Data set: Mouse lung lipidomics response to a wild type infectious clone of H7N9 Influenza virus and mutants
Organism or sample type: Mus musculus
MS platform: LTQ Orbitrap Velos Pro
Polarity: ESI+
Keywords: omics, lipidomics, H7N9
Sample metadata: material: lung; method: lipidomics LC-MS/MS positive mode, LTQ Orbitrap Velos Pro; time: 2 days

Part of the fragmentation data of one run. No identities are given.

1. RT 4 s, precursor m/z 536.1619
#Mass Height
147.0648 42
149.0441 564
167.0545 126
221.0831 136
223.0624 110
225.0415 45
239.0934 57
281.0499 772
299.0604 999
326.9642 68
341.0162 103
344.9747 221
355.0678 28
359.0270 162
415.0348 484
503.1062 28

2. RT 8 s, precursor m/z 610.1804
#Mass Height
149.0440 188
167.0544 30
221.0832 291
239.0930 146
266.9969 44
281.0500 147
285.0082 292
299.0603 171
344.9765 43
355.0682 999
400.9831 132
415.0347 77
418.9936 63
467.3746 22
489.0498 26

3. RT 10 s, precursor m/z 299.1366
#Mass Height
184.0371 29
212.0683 30
214.0839 145
238.0839 80
255.1105 999
299.1365 315

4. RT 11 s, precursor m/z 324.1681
#Mass Height
212.0682 37
253.0947 842
254.1025 31
255.1105 32
279.1102 29
281.1261 101
283.1415 72
322.1522 28
324.1680 999

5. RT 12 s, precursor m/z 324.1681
#Mass Height
151.1665 23
165.1740 21
210.0550 26
211.9946 21
214.1779 21
253.1107 999
254.2377 31
255.1413 53
265.2548 30
266.1118 41
278.1676 33
279.1681 239
280.2200 99
281.1720 274
282.2767 37
283.1614 79
297.2544 44
306.2684 118
307.1938 118

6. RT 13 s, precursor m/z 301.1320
#Mass Height
229.0688 163
230.0771 292
256.1185 45
257.0788 999
258.1100 119
272.1381 22
284.1315 21

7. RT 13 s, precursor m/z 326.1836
#Mass Height
187.0604 10
212.0682 17
214.0839 14
227.0784 19
236.0687 11
238.0834 12
240.0990 12
254.0992 10
255.1059 187
256.0955 16
266.0911 26
273.1183 10
280.1186 15
281.1242 13
282.1333 28
283.1228 21
283.1375 19
285.1570 32
297.1435 11
309.1571 166
324.1683 42
326.1854 999

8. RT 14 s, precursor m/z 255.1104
#Mass Height
140.9952 51
142.0029 82
143.0108 69
158.0214 163
160.0171 357
160.0371 355
169.0263 63
170.0338 125
171.0423 88
178.0480 42
183.0292 61
184.0372 129
188.0447 74
197.0573 90
198.0402 52
211.0603 47
212.0681 156
214.0644 331
214.0835 758
226.0711 309
238.0839 149
255.1075 999

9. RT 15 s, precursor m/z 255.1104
#Mass Height
111.0983 44
127.0461 31
129.0726 22
141.1028 55
153.1445 22
157.1156 22
183.1479 27
184.1134 69
195.1699 76
197.0576 21
199.2222 45
212.1025 137
213.1341 56
214.1331 360
215.0733 33
219.2513 216
226.0759 999
227.0845 107
228.1761 22
237.2258 612
238.2413 301

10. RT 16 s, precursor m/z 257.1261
#Mass Height
141.0773 51
171.1107 75
173.0871 108
183.1909 100
185.0384 82
186.0392 61
200.0777 143
211.2110 21
212.1577 308
213.0513 349
214.0974 137
216.0434 389
228.0729 852
228.9542 64
238.0497 125
239.2081 83
240.1117 999
253.1506 54

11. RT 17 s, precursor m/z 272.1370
#Mass Height
158.0216 94
184.0373 20
185.0450 65
186.0528 89
188.0685 39
212.0682 999
228.0871 297
229.0950 612
272.1371 209

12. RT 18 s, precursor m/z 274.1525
#Mass Height
186.0528 20
187.0605 60
188.0483 26
188.0684 23
189.0761 28
190.0841 115
201.0160 77
203.0315 957
214.0638 327
214.0825 118
230.1024 349
231.0631 30
231.0919 307
231.1088 283
233.1261 19
274.1523 999

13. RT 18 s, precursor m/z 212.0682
#Mass Height
107.1060 81
124.1311 83
139.1166 227
140.1101 415
141.0901 149
148.1508 138
150.1592 88
151.1536 95
152.1148 159
153.0615 148
154.1618 88
165.0914 173
166.1485 306
167.1498 630
168.1637 247
169.1416 318
169.9961 83
171.0149 218
184.0269 883
194.0473 999
195.1313 540
197.0764 118

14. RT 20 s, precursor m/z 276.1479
#Mass Height
188.0484 23
189.0558 37
191.0714 22
192.0796 72
203.0115 141
205.0269 999
206.0790 25
216.0789 109
232.0979 177
233.0582 43
233.1054 117
276.1456 253

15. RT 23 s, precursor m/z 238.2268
#Mass Height
122.0677 29
139.1759 23
141.1163 23
150.1543 24
153.0674 85
166.1616 22
167.0877 999
178.1652 35
181.2152 34
193.1118 215
194.0939 81
195.1122 90
196.1902 38
197.0871 48
210.1084 51
220.2418 113
221.1485 97

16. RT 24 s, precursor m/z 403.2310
#Mass Height
111.9521 61
165.1396 58
173.9604 61
199.9535 57
202.2154 999
209.7874 70
229.0941 96
231.0895 199
235.2592 56
272.0103 405
274.0256 329
274.1375 83
282.2975 56
298.2834 58
300.9081 419
306.7409 55
318.9193 111
332.2677 90
343.2323 58
346.1554 57
379.8841 61
385.2903 62

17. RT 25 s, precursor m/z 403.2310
#Mass Height
202.2132 999
272.0952 174
273.0914 194
274.0539 405
275.1399 196
300.1995 139
317.1599 191
318.3026 166
319.1792 138
332.3312 273
340.1258 161
341.1510 101
343.1634 539
344.1122 231
357.3569 211
358.2790 390
359.1549 970
360.2389 490
361.9771 120
376.0640 194
385.2012 374
386.2860 267

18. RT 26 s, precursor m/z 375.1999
#Mass Height
94.8903 106
121.0306 100
150.1270 158
152.9931 150
153.0272 118
153.1370 196
166.1457 999
177.1483 94
246.0730 221
257.7122 118
263.0458 211
281.8206 104
283.9274 120
304.2374 253
306.2387 99
319.1088 433
348.9020 831
352.8983 156

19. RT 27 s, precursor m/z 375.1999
#Mass Height
246.0941 254
272.2617 471
287.1406 365
289.1848 176
303.2713 217
304.2314 317
312.1445 253
315.0796 999
317.1458 176
318.1671 112
319.0893 275
329.0137 138
330.2107 494
331.1519 458
332.3966 308
334.9055 138
339.2258 167
347.2673 144
348.1796 226
357.0925 781
358.2135 444
366.1837 163

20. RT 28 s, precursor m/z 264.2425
#Mass Height
179.1382 41
191.0996 250
193.1195 999
204.1149 23
218.0653 22
219.2461 99
220.0420 24
221.2228 58
223.0592 30
235.2817 41
237.0429 23
241.0461 30
246.2979 125
247.1133 61

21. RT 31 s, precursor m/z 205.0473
#Mass Height
109.1167 58
117.1024 38
120.8795 31
130.1435 38
132.9205 46
134.0330 23
136.0526 33
143.0427 34
144.9883 196
146.0474 48
148.9975 45
160.0958 32
161.0287 282
163.1922 209
163.9114 999
168.0875 57
173.1000 49
187.2229 318
188.1303 53
197.0822 77

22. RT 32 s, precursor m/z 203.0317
#Mass Height
114.1045 306
115.1053 74
116.0978 21
142.1427 79
143.0452 167
144.0104 25
159.0553 109
161.1076 78
161.9405 999
162.8785 28
165.1088 28
173.1972 28
180.0497 28
185.1379 115
186.1537 81
187.1765 30
194.7868 36

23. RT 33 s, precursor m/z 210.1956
#Mass Height
100.1028 41
139.1338 176
149.1375 22
150.0458 162
153.2014 30
165.0928 999
165.9072 61
167.1613 221
167.9553 20
192.0478 60
193.1620 39

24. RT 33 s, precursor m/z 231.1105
#Mass Height
143.0109 41
146.0139 39
146.0342 201
160.0371 54
161.0011 74
161.0211 35
162.0529 48
164.0447 74
174.0521 64
178.0239 70
180.0633 32
187.0405 168
187.0605 911
188.0684 61
190.0637 34
190.0840 129
197.0323 47
199.0277 32
214.0647 103
214.0836 277
229.0471 92
231.1102 999

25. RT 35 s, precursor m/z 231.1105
#Mass Height
174.0068 80
186.9641 281
188.0370 49
190.0125 174
213.1722 32
213.9843 999

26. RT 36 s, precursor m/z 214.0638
#Mass Height
84.0484 30
111.1389 50
125.0828 111
131.1646 84
140.0274 128
141.0597 54
151.1803 54
152.0013 39
154.0777 262
155.8891 31
157.9846 314
161.1715 61
168.1801 109
169.0894 97
171.0057 56
172.9085 697
178.2295 77
179.1132 119
186.0618 293
194.0799 72
196.1811 999
197.1938 785

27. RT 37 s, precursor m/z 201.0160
#Mass Height
113.1474 27
114.0825 145
157.1075 34
159.8886 999
178.0157 24
183.0780 194
184.0738 48

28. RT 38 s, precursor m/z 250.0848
#Mass Height
142.9903 8
145.0063 9
162.0146 25
162.0323 8
171.0216 20
173.0374 21
179.1533 10
190.0453 39
191.1537 12
193.1692 15
203.0107 6
204.0134 23
205.0089 37
205.0262 24
206.0057 10
206.0293 76
206.0943 13
207.0242 268
207.0620 15
208.0751 16
233.0578 7
250.0845 999

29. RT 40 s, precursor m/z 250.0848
#Mass Height
142.1369 39
165.1535 27
166.1883 38
179.1026 46
190.1755 65
193.1922 29
194.0449 20
203.9700 53
205.0663 181
206.0220 999
207.0216 856
207.9515 72
209.1928 35
209.9919 22
214.1406 33
220.0887 22
229.1499 30
233.1573 43

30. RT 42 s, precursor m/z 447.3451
#Mass Height
99.0922 137
141.1170 816
149.0321 93
270.9854 47
274.1051 42
289.0769 999
307.1287 507
334.2760 43
343.0554 85
376.2863 76
384.1209 65
387.1512 149
389.1776 74
402.3192 153
403.7761 56
406.8611 62
412.1339 48
418.0923 46
429.1411 285
430.3371 84
431.0820 865
431.8864 48

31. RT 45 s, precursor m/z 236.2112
#Mass Height
138.0470 93
149.1582 63
151.0851 416
159.1071 58
161.9143 51
163.2108 59
165.1600 460
171.1375 89
176.0864 183
178.1262 134
179.1826 161
179.9265 124
191.1175 558
192.0720 999
193.2126 156
194.1371 138
195.0080 634
195.8007 91
201.2448 100
209.1230 49
218.0918 539
219.1652 765

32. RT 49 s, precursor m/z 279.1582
#Mass Height
121.1425 24
149.0239 200
167.1361 41
193.0387 62
203.9450 23
205.0291 999
205.9807 33
207.0474 79
208.0377 266
209.1089 24
219.1312 117
222.9352 28
233.2049 59
234.2686 44
235.0868 447
236.0911 93
238.0884 69
243.1837 108
261.2382 298
262.2181 28

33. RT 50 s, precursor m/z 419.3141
#Mass Height
71.0969 104
127.0878 909
148.9162 238
246.0095 153
265.2960 112
274.3299 157
275.0999 999
276.0689 132
293.1103 563
315.9980 69
348.0337 79
356.2424 86
359.0193 140
360.0375 117
373.2314 88
374.0382 75
375.0715 330
376.1435 80
377.1231 64
391.3157 69
401.0467 366
402.1720 67

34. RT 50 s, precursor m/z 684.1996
#Mass Height
91.0223 32
116.8381 33
149.0442 298
167.0553 52
221.0831 433
223.0623 59
225.0419 308
239.0934 179
281.0498 100
285.0088 213
299.0592 173
336.9560 31
341.0167 685
355.0683 716
359.0271 999
400.9832 112
415.0336 39
418.9913 39
429.0864 303
475.0029 67
510.1549 31
590.3978 31

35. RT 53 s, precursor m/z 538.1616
#Mass Height
149.0442 999
150.0428 113
151.0408 218
167.0548 318
221.0820 150
223.0654 74
225.0439 119
281.0499 605
282.0497 266
283.0466 683
299.0600 854
300.0615 315
301.0575 968
326.9609 61
343.0136 119
344.9736 161
345.9744 100
346.9722 455
359.0275 56
360.0277 54
361.0260 140
417.0328 297

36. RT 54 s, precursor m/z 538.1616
#Mass Height
280.9937 149
282.0316 48
282.9640 143
353.4025 22
433.3344 28
478.0956 31
504.1604 39
505.0749 421
520.4601 187
521.1150 999

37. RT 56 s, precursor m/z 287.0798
#Mass Height
97.0046 35
149.1192 35
177.0666 999
201.0154 32
205.0471 185
227.0288 52
227.0789 113

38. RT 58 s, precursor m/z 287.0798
#Mass Height
139.0890 43
171.1234 50
177.0489 999
186.1611 73
201.0045 49
205.0444 805
205.7819 78
225.0095 50
227.0388 909
228.1046 125
231.1885 156
242.1458 122
243.1195 177
244.1624 125
245.1771 66
246.0273 303
247.0566 63
258.2130 93
259.2051 54
269.1044 328
270.1527 223
278.7373 58

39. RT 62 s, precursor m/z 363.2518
#Mass Height
149.0235 220
205.0885 217
233.2675 39
246.1721 55
247.0742 999
247.9334 44
265.1386 214
286.9732 47
292.1710 34
303.1591 100
303.9940 51
305.1079 30
319.0143 159
321.9420 30
327.1463 27
336.0611 83
339.7337 40
340.7710 27
344.1809 33
344.9878 271
345.7835 55
346.4092 43

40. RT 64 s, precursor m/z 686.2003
#Mass Height
341.0467 167
342.0637 83
343.1598 104
355.2456 277
356.1989 108
357.1107 122
360.0127 29
371.0685 98
429.1336 570
430.0841 345
431.0766 999
431.6842 62
580.4438 32
605.3967 27
615.0144 29
626.1767 43
641.3480 51
655.9263 43
658.7717 36
667.3988 48
668.3919 62
669.1049 54

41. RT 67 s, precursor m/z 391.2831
#Mass Height
71.0672 124
113.0330 318
148.8880 999
166.9284 254
261.0358 159
279.0938 995
373.1419 32
374.0792 29

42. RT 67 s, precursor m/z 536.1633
#Mass Height
147.0652 44
149.0441 539
167.0546 112
221.0833 105
223.0623 95
225.0415 29
239.0941 62
281.0499 754
299.0605 999
326.9638 54
341.0156 91
344.9748 210
359.0272 151
415.0347 430
503.1066 26

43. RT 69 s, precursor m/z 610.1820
#Mass Height
149.0442 168
167.0543 31
221.0831 288
225.0422 24
239.0935 149
266.9975 49
281.0498 142
285.0083 308
299.0604 184
344.9743 49
355.0681 999
400.9826 124
415.0340 98
418.9930 62

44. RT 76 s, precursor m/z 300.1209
#Mass Height
203.0506 78
212.0460 26
216.1579 28
229.0810 999
230.1600 30
240.0829 200
255.2461 99
257.1333 193
258.2280 22
259.0273 108
264.2068 27
265.1844 67
268.3022 26
271.1986 47
282.2277 188
283.1743 252
298.1732 44

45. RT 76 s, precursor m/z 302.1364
#Mass Height
98.0961 29
203.0115 26
214.0634 53
229.0473 112
231.0628 999
231.0895 21
242.0982 111
268.0854 65
300.1004 456
302.1371 501

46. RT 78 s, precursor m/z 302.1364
#Mass Height
203.0993 30
231.0425 999
239.0583 61
240.2670 20
242.0781 139
242.9869 38
244.2504 35
257.2100 80
258.1204 80
259.0450 141
260.9442 43
267.1991 29
284.2920 112
285.1756 201
287.0662 23
295.3346 28
300.1600 20

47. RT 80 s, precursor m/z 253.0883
#Mass Height
111.0928 42
135.0856 62
137.1283 79
153.1639 32
165.1865 72
166.2163 37
169.1488 33
176.8661 26
182.1467 118
189.2164 57
193.0673 169
194.9909 226
196.9112 139
207.2139 152
208.9035 496
210.0924 124
210.9331 69
212.0304 55
217.1270 345
225.1743 110
235.1423 999
236.1470 81

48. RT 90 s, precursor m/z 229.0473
#Mass Height
98.9966 33
136.9811 24
140.1250 21
141.1070 26
155.0854 74
156.9715 185
169.1825 55
183.0694 80
185.1312 118
186.0333 71
187.1872 76
188.0441 255
190.7712 36
193.1239 65
193.8884 50
201.0729 62
209.0467 25
211.1428 454
212.0939 999

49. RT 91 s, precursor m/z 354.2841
#Mass Height
103.0380 999
175.0603 931
183.2069 26
211.1113 30
240.1544 25
255.1475 33
267.0239 47
269.0663 29
279.2682 59
280.3138 56
283.1079 134
291.2924 40
294.0187 78
295.1956 30
296.1023 37
299.2531 25
309.3169 114
311.1316 58
312.8930 157
318.9713 42
336.0846 174
337.2121 491

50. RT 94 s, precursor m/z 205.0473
#Mass Height
109.1049 60
112.0901 20
133.0810 66
145.0460 83
159.1972 100
161.0766 250
163.0897 246
163.9591 999
186.1392 23
187.0293 64
187.8903 106
194.0176 61

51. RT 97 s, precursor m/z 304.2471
#Mass Height
114.9476 39
231.0421 117
233.0037 53
233.0577 999
244.1048 107
291.9778 37
302.0978 266

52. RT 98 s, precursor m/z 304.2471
#Mass Height
113.0887 75
168.9882 42
180.1481 47
185.0712 51
214.2054 116
223.0387 119
231.1577 51
232.1161 105
233.1807 999
234.0024 50
241.1608 231
244.0369 369
246.0876 98
256.0894 65
259.2963 287
260.1730 201
261.1643 134
262.9638 157
268.7884 156
286.1044 386
287.1959 710
288.0259 74

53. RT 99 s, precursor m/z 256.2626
#Mass Height
93.0454 78
109.9870 41
128.0223 70
144.1064 22
150.1782 49
163.2023 31
168.0900 74
185.1347 101
194.9717 50
196.1614 189
205.1501 53
210.0757 60
212.1040 106
214.0627 265
215.0214 181
220.1497 482
221.0959 297
225.7556 41
238.0683 999
239.1633 728
239.8226 88
253.0872 55

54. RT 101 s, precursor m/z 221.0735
#Mass Height
118.9928 68
121.0437 118
123.1494 76
137.1253 50
139.0841 95
148.0848 88
149.0574 236
157.1274 265
161.0217 92
162.1386 233
164.9760 133
175.0606 77
176.0330 390
177.0040 232
177.9504 67
180.0826 606
185.9380 41
193.1122 240
203.1595 999
204.0526 38

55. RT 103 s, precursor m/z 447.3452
#Mass Height
85.0521 177
99.0919 186
127.1002 31
139.1674 35
141.1366 563
148.9711 63
167.0481 52
169.0298 33
272.1630 33
287.3206 32
289.0387 999
307.1401 448
348.1600 38
384.3842 186
387.9824 43
402.2888 53
403.1010 68
405.9196 42
406.8979 30
429.1357 269
429.9883 69
431.0411 837

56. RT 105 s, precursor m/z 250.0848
#Mass Height
122.1098 37
135.9144 37
137.1030 25
149.0920 33
150.0459 41
151.0779 28
161.9705 37
175.1141 36
179.0957 70
186.2057 21
188.0596 35
190.0735 59
205.1373 254
206.0556 719
207.0135 999
209.2643 78
222.1076 27
232.2000 157
233.1820 161

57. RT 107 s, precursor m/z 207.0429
#Mass Height
126.1273 56
137.1281 59
145.0007 131
147.0108 135
157.1418 96
163.0768 189
165.0346 27
165.9743 153
171.1613 53
179.0403 185
180.0894 142
186.0031 68
189.1506 999
190.0280 193
198.0512 191

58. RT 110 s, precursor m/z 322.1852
#Mass Height
95.0187 23
122.0929 24
185.2205 26
187.9427 23
200.8599 39
210.2171 56
226.0749 24
237.2713 23
246.1151 51
249.0957 20
259.1370 47
262.1108 27
277.0200 999
277.8991 307
279.7281 35
280.8755 55
285.9667 122
304.1348 367
305.0178 130

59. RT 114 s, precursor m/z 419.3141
#Mass Height
85.0524 146
127.0486 541
127.8466 30
149.0591 169
167.1149 33
275.0889 999
279.2982 23
293.2433 468
298.0390 28
316.1074 23
337.2968 33
355.0763 23
356.2880 64
359.1288 52
361.1549 24
374.0363 48
378.2630 28
378.9336 34
381.7482 32
399.7115 26
401.2136 169
401.8751 114

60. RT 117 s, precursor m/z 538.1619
#Mass Height
149.0442 999
150.0428 104
151.0408 230
167.0544 142
217.2741 50
221.0836 159
223.0635 90
225.0414 97
281.0500 548
282.0498 248
283.0472 666
299.0604 760
300.0612 347
301.0574 905
326.9633 62
328.9612 94
343.0121 55
344.9743 192
345.9739 115
346.9717 344
361.0268 146
417.0323 230

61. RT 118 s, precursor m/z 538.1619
#Mass Height
281.0491 91
282.0877 52
283.0617 129
433.3819 36
504.2677 38
505.1631 476
519.4705 22
520.4575 92
521.1964 999

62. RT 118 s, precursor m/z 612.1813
#Mass Height
149.0444 222
151.0393 54
167.0536 88
221.0830 346
222.0836 97
223.0778 139
239.0935 150
281.0508 126
283.0450 98
285.0086 225
286.0078 103
287.0048 230
299.0615 183
300.0610 82
301.0573 153
355.0684 702
356.0692 374
357.0662 999
401.9840 50
402.9808 148
417.0320 135
420.9886 84

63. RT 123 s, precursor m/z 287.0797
#Mass Height
117.1088 23
129.0829 47
161.0048 37
177.1026 999
178.0600 30
189.0287 34
199.1895 34
203.0566 33
205.0921 112
221.1562 24
227.0488 256
229.0239 66
242.8465 54
251.2582 32
253.1003 25
256.1627 27
269.0928 384
270.2044 228
270.9943 29
